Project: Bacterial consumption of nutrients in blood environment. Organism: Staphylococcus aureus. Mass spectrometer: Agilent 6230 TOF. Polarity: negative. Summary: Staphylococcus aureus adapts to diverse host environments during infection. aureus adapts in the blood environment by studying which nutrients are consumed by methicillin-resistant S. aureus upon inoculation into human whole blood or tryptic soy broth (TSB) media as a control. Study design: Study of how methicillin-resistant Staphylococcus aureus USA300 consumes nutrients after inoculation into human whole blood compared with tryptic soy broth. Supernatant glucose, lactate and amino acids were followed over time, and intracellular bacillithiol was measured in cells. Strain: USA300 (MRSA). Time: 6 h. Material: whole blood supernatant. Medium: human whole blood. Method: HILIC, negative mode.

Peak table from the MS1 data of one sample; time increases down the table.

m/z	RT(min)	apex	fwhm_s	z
338.867	10.42	1.0e4	120	-
172.947	10.42	9.8e3	13	-
57.976	10.42	9.3e3	93	-
324.893	10.42	6.3e3	31	-
145.972	10.44	2.2e4	78	-
1021.621	10.44	1.1e4	23	-
351.091	10.44	8.9e3	28	-
558.805	10.46	1.0e4	105	-
762.765	10.46	8.9e3	90	-
521.913	10.46	6.7e3	199	-
310.115	10.47	1.1e4	26	-
271.076	10.47	8.9e3	20	-
174.960	10.47	6.8e3	11	-
933.598	10.47	6.7e3	12	-
216.021	10.47	6.1e3	25	-
542.830	10.49	1.1e4	80	-
234.102	10.49	1.1e4	15	-
226.049	10.49	1.0e4	18	-
286.069	10.49	7.4e3	7	-
628.792	10.49	6.7e3	97	-
296.886	10.49	6.0e3	6	-
132.918	10.51	8.5e3	67	-
269.085	10.52	3.0e4	22	-
297.149	10.52	1.6e4	19	-
211.081	10.52	8.2e3	27	-
300.076	10.54	6.7e3	17	-
712.756	10.54	6.6e3	98	-
162.947	10.54	6.5e3	27	-
332.990	10.56	9.0e3	7	-
872.730	10.56	6.4e3	68	-
474.843	10.57	1.0e4	94	-
331.005	10.57	7.2e3	22	-
327.105	10.57	6.6e3	20	-
286.075	10.59	9.1e3	7	-
307.066	10.59	9.0e3	14	-
264.108	10.59	7.9e3	15	-
216.017	10.59	6.4e3	6	-
134.946	10.62	7.2e3	82	-
846.726	10.62	6.5e3	37	-
378.102	10.64	2.9e4	22	-
830.749	10.64	6.2e3	68	-
251.101	10.64	6.1e3	5	-
300.072	10.64	6.0e3	17	-
254.904	10.66	1.3e4	107	-
250.129	10.66	8.7e3	14	-
406.856	10.67	1.0e4	102	-
253.033	10.67	8.0e3	8	-
780.740	10.67	6.3e3	45	-
792.839	10.67	6.1e3	15	-
486.869	10.67	5.9e3	69	-
177.063	10.69	7.8e3	32	-
626.791	10.71	1.1e4	98	-
726.735	10.71	6.0e3	38	-
612.816	10.72	6.6e3	83	-
552.857	10.76	2.1e4	100	1
90.130	10.77	1.3e4	6	-
704.804	10.77	1.3e4	103	-
182.988	10.77	1.2e4	81	-
764.763	10.77	6.1e3	89	-
746.788	10.79	8.2e3	74	-
778.740	10.79	7.8e3	117	-
213.941	10.81	2.3e4	61	-
198.952	10.81	1.1e4	6	-
678.802	10.81	9.8e3	69	-
696.777	10.81	6.9e3	80	-
286.954	10.81	6.3e3	14	-
297.142	10.82	1.3e4	5	-
225.058	10.82	6.6e3	9	-
188.914	10.82	6.4e3	85	-
152.994	10.82	6.2e3	25	-
365.095	10.84	1.4e4	12	-
182.028	10.84	1.0e4	6	-
313.090	10.84	8.8e3	12	-
694.779	10.86	9.5e3	79	-
286.043	10.86	9.4e3	10	-
251.097	10.86	8.0e3	26	-
256.902	10.86	6.6e3	57	-
710.759	10.86	6.5e3	26	-
662.829	10.87	6.8e3	18	-
160.952	10.87	6.1e3	9	-
266.934	10.89	1.3e4	80	-
385.938	10.89	7.0e3	139	-
260.909	10.89	7.0e3	86	-
326.187	10.89	5.9e3	18	-
220.941	10.91	1.7e4	36	-
284.008	10.91	6.2e3	18	-
302.098	10.92	2.4e4	9	-
580.311	10.92	1.2e4	8	-
224.995	10.92	7.6e3	17	-
296.038	10.92	5.9e3	5	-
211.088	10.94	1.0e4	14	-
370.089	10.94	8.2e3	10	-
1021.657	10.96	1.0e4	13	-
310.115	10.97	1.9e4	9	-
264.109	10.97	1.2e4	12	-
390.880	10.97	1.2e4	76	-
172.947	10.97	1.0e4	27	-
216.019	10.99	6.6e3	27	-
332.090	10.99	6.4e3	11	-
302.001	10.99	6.3e3	51	-
327.105	10.99	6.2e3	6	-
279.077	11.01	2.5e4	19	-
111.855	11.01	1.1e4	17	-
300.077	11.01	7.9e3	6	-
1055.867	11.01	6.0e3	40	-
250.128	11.02	9.0e3	28	-
262.909	11.02	8.6e3	58	-
696.774	11.02	6.5e3	8	-
688.829	11.04	1.2e4	72	-
301.065	11.04	1.1e4	25	-
296.979	11.04	1.0e4	37	-
194.102	11.06	3.1e4	12	1
772.790	11.06	1.0e4	91	-
283.007	11.09	1.2e4	46	-
206.960	11.09	9.1e3	52	-
214.960	11.09	7.5e3	47	-
840.773	11.09	7.2e3	76	-
400.908	11.11	3.1e4	105	-
756.812	11.11	8.6e3	69	-
554.855	11.11	6.2e3	69	-
536.883	11.12	2.2e4	70	1
580.310	11.12	1.3e4	7	-
198.950	11.12	9.9e3	32	-
270.054	11.12	6.2e3	32	-
160.955	11.14	7.4e3	38	-
338.872	11.14	7.1e3	7	-
127.987	11.14	6.7e3	73	-
792.848	11.14	6.6e3	38	-
468.895	11.16	2.6e4	74	-
213.943	11.16	1.9e4	7	-
814.773	11.16	7.1e3	49	-
152.998	11.16	6.0e3	7	-
397.085	11.17	7.1e3	14	-
362.942	11.17	6.7e3	51	-
370.086	11.19	9.1e3	7	-
248.040	11.19	8.8e3	61	-
1038.008	11.19	8.1e3	42	-
217.936	11.19	7.7e3	68	-
302.099	11.21	2.5e4	8	-
274.176	11.21	1.5e4	10	-
182.985	11.21	1.4e4	26	-
264.146	11.21	7.0e3	13	-
291.165	11.21	6.4e3	12	-
438.075	11.21	6.4e3	5	-
264.148	11.22	6.1e3	7	-
1035.815	11.24	8.5e3	7	-
240.930	11.24	6.9e3	18	-
96.970	11.26	1.8e4	140	-
620.844	11.26	1.8e4	78	-
510.879	11.26	6.2e3	40	-
152.993	11.26	6.1e3	8	-
610.816	11.27	1.1e4	76	-
442.894	11.27	8.0e3	77	-
308.920	11.27	6.7e3	8	-
333.937	11.27	6.0e3	16	-
594.842	11.29	1.1e4	56	-
324.891	11.29	6.3e3	68	-
136.987	11.31	3.3e4	79	-
111.855	11.31	1.1e4	6	-
308.917	11.31	6.3e3	34	-
392.880	11.31	6.3e3	70	-
680.804	11.31	6.0e3	24	-
136.862	11.32	1.8e4	48	-
182.026	11.32	1.3e4	44	-
458.868	11.32	1.1e4	68	-
460.867	11.32	6.7e3	74	-
578.866	11.32	6.4e3	22	-
164.951	11.32	6.2e3	21	-
213.940	11.34	2.1e4	11	-
452.921	11.34	1.6e4	38	-
322.893	11.34	1.4e4	100	-
266.936	11.34	1.2e4	45	-
730.813	11.34	7.8e3	36	-
238.931	11.36	1.9e4	93	-
604.869	11.36	1.6e4	49	-
672.851	11.36	1.0e4	59	-
90.132	11.37	1.5e4	26	-
176.843	11.37	1.3e4	76	-
306.919	11.37	1.2e4	84	-
662.827	11.37	9.6e3	38	-
379.154	11.37	6.0e3	54	-
104.953	11.39	2.2e4	108	-
397.081	11.39	1.2e4	8	-
526.855	11.39	1.0e4	70	-
198.953	11.39	1.0e4	19	-
544.829	11.39	6.5e3	103	-
300.065	11.39	6.4e3	9	-
334.929	11.39	6.3e3	17	-
86.987	11.41	3.3e4	76	-
155.004	11.41	1.3e4	34	-
588.890	11.41	7.2e3	29	-
216.018	11.41	6.5e3	18	-
279.072	11.42	1.1e4	23	-
265.941	11.42	1.0e4	127	-
374.905	11.42	8.4e3	54	-
63.984	11.44	8.7e3	86	-
274.174	11.46	1.3e4	7	-
661.920	11.47	6.3e3	15	-
729.908	11.47	5.9e3	15	-
358.024	11.49	3.1e4	15	-
269.056	11.49	2.6e4	8	-
238.023	11.49	2.2e4	14	-
373.998	11.49	1.7e4	15	1
441.985	11.49	1.5e4	16	-
399.102	11.49	1.2e4	10	-
577.960	11.49	1.0e4	15	-
254.039	11.49	1.0e4	6	-
347.994	11.49	9.3e3	15	-
363.969	11.49	8.8e3	6	-
291.165	11.49	8.4e3	8	-
457.958	11.49	7.7e3	14	-
525.946	11.49	7.6e3	14	-
619.035	11.49	7.0e3	5	-
713.934	11.49	6.6e3	13	-
499.942	11.49	6.5e3	15	-
551.051	11.49	5.9e3	7	-
509.972	11.51	1.4e4	16	1
645.945	11.51	8.5e3	10	-
274.104	11.51	8.1e3	5	-
593.935	11.51	8.1e3	13	-
198.958	11.51	8.0e3	23	-
197.025	11.51	7.2e3	16	-
483.062	11.51	6.8e3	7	-
672.862	11.54	6.8e3	9	-
182.986	11.56	1.2e4	11	-
176.946	11.56	6.8e3	18	-
286.026	11.57	1.9e4	36	-
728.333	11.57	1.2e4	6	-
176.843	11.57	7.8e3	6	-
348.903	11.57	7.7e3	13	-
192.975	11.59	6.5e3	12	-
307.020	11.61	1.0e4	12	-
280.009	11.61	9.9e3	15	-
340.066	11.61	7.3e3	45	-
190.038	11.62	3.3e4	8	1
217.055	11.62	2.6e4	7	-
176.044	11.62	1.9e4	19	-
426.011	11.62	1.9e4	17	-
254.041	11.62	1.8e4	8	-
214.015	11.62	1.5e4	14	-
347.088	11.62	1.4e4	7	-
312.032	11.62	1.3e4	9	-
493.998	11.62	1.1e4	16	-
240.083	11.62	1.1e4	5	-
467.089	11.62	9.8e3	7	-
1037.999	11.62	9.8e3	20	-
296.040	11.62	9.6e3	13	-
561.986	11.62	7.5e3	17	-
431.957	11.62	6.7e3	17	-
212.019	11.64	3.4e4	18	-
399.107	11.64	9.7e3	9	-
328.027	11.64	9.5e3	16	-
224.051	11.64	8.5e3	17	-
775.326	11.64	7.5e3	14	-
415.984	11.64	7.3e3	14	-
535.075	11.64	6.9e3	6	-
314.034	11.64	6.2e3	13	-
350.154	11.67	1.2e4	6	-
328.172	11.67	6.3e3	7	-
309.078	11.69	3.4e4	12	-
182.987	11.69	1.1e4	27	-
279.069	11.69	8.7e3	8	-
301.069	11.71	9.2e3	5	-
529.013	11.71	7.2e3	15	-
269.124	11.71	6.3e3	10	-
186.972	11.72	3.5e4	58	-
160.955	11.72	1.3e4	30	-
335.044	11.72	8.9e3	14	-
242.096	11.72	8.3e3	24	-
293.042	11.72	7.8e3	4	-
323.147	11.72	7.4e3	8	-
642.290	11.72	7.0e3	6	-
265.939	11.74	6.9e3	6	-
285.153	11.76	3.0e4	6	1
131.081	11.76	2.2e4	14	-
194.974	11.76	2.1e4	75	-
421.143	11.76	2.0e4	15	-
501.008	11.76	1.1e4	15	-
189.040	11.76	1.1e4	9	-
435.145	11.76	1.0e4	8	-
248.040	11.76	1.0e4	44	-
229.058	11.76	9.9e3	7	-
177.078	11.76	9.6e3	8	-
403.030	11.76	7.7e3	13	-
922.675	11.76	6.6e3	15	-
297.045	11.77	2.8e4	15	-
191.102	11.77	2.0e4	14	-
349.060	11.77	1.8e4	15	-
89.024	11.77	1.6e4	34	-
375.138	11.77	1.4e4	16	-
921.674	11.77	1.4e4	7	1
485.032	11.77	1.2e4	14	-
188.968	11.77	1.0e4	32	-
433.023	11.77	9.4e3	14	-
277.185	11.77	9.3e3	4	-
205.966	11.77	8.6e3	21	-
553.019	11.77	8.2e3	15	-
250.130	11.79	8.1e3	34	-
251.095	11.79	6.5e3	20	-
205.048	11.81	9.9e3	5	-
393.042	11.81	9.9e3	12	-
299.047	11.81	9.5e3	9	-
257.058	11.81	9.1e3	8	-
289.056	11.81	7.1e3	33	-
287.095	11.82	2.0e4	14	1
377.066	11.82	1.4e4	16	-
295.043	11.82	1.4e4	24	-
209.077	11.82	1.4e4	14	-
445.056	11.82	1.2e4	11	-
341.192	11.82	1.1e4	10	-
325.055	11.82	1.0e4	9	-
299.050	11.82	9.3e3	17	-
334.931	11.82	7.1e3	12	-
367.044	11.82	6.9e3	14	-
513.042	11.82	6.8e3	13	-
435.022	11.82	6.4e3	14	-
141.985	11.84	1.2e4	48	-
301.066	11.84	1.2e4	7	-
461.025	11.84	9.4e3	15	-
279.067	11.84	9.1e3	11	-
236.090	11.84	8.1e3	6	-
66.000	11.84	7.8e3	27	-
168.076	11.84	6.7e3	8	-
197.028	11.84	6.5e3	10	-
219.106	11.84	6.0e3	14	-
318.116	11.86	2.4e4	38	-
271.955	11.86	1.1e4	30	-
265.942	11.86	8.1e3	18	-
304.055	11.86	7.9e3	7	-
136.992	11.87	1.8e4	17	-
172.948	11.87	1.7e4	48	-
224.997	11.87	1.2e4	47	-
182.991	11.87	1.1e4	9	-
176.949	11.87	9.2e3	10	-
348.911	11.87	6.2e3	7	-
298.050	11.87	5.9e3	14	-
218.960	11.89	3.6e4	16	1
215.020	11.89	3.1e4	127	1
203.055	11.89	2.9e4	14	-
206.960	11.89	2.0e4	26	-
417.047	11.89	2.0e4	16	-
231.075	11.89	2.0e4	13	-
145.976	11.89	1.9e4	29	-
159.064	11.89	1.7e4	18	-
365.036	11.89	1.3e4	14	-
449.157	11.89	1.2e4	13	-
433.020	11.89	9.3e3	6	-
568.996	11.89	9.1e3	13	-
475.235	11.89	8.8e3	11	-
275.045	11.89	8.2e3	10	-
251.099	11.89	7.7e3	28	-
203.967	11.89	7.4e3	26	-
585.133	11.89	6.8e3	12	-
475.006	11.89	6.8e3	13	-
237.086	11.91	2.8e4	30	-
291.202	11.91	2.2e4	5	-
286.952	11.91	2.1e4	25	-
283.007	11.91	1.9e4	7	-
156.962	11.91	1.5e4	29	-
205.051	11.91	1.3e4	5	-
443.134	11.91	8.8e3	11	-
459.217	11.91	6.9e3	26	-
197.024	11.91	5.9e3	12	-
145.044	11.92	3.4e4	19	-
222.954	11.92	1.4e4	27	-
111.862	11.92	1.3e4	8	-
226.047	11.92	1.1e4	74	-
92.927	11.92	8.6e3	22	-
1037.993	11.92	8.0e3	18	-
152.993	11.92	6.8e3	15	-
494.992	11.92	6.0e3	13	-
124.990	11.94	1.8e4	61	-
339.218	11.94	1.5e4	12	-
217.021	11.94	1.1e4	9	-
296.980	11.94	1.0e4	35	-
178.947	11.94	9.6e3	19	-
517.256	11.94	8.8e3	32	-
277.053	11.94	6.0e3	6	-
325.183	11.96	3.3e4	144	1
135.970	11.96	3.1e4	146	-
198.963	11.96	1.2e4	14	-
176.947	11.96	1.1e4	19	-
293.046	11.96	8.0e3	13	-
289.053	11.96	7.3e3	9	-
94.011	11.96	6.0e3	21	-
157.009	11.97	1.2e4	9	-
171.064	11.97	6.3e3	40	-
155.007	11.99	3.5e4	6	-
134.948	11.99	1.9e4	10	-
240.095	11.99	9.2e3	15	-
103.976	12.01	2.5e4	18	-
153.973	12.01	2.5e4	16	-
297.151	12.01	1.5e4	72	1
294.951	12.01	1.4e4	7	1
176.841	12.01	1.3e4	6	-
326.910	12.01	1.0e4	15	-
496.305	12.01	7.0e3	14	-
162.946	12.01	6.9e3	6	-
1055.866	12.01	6.4e3	8	-
172.940	12.02	2.4e4	6	-
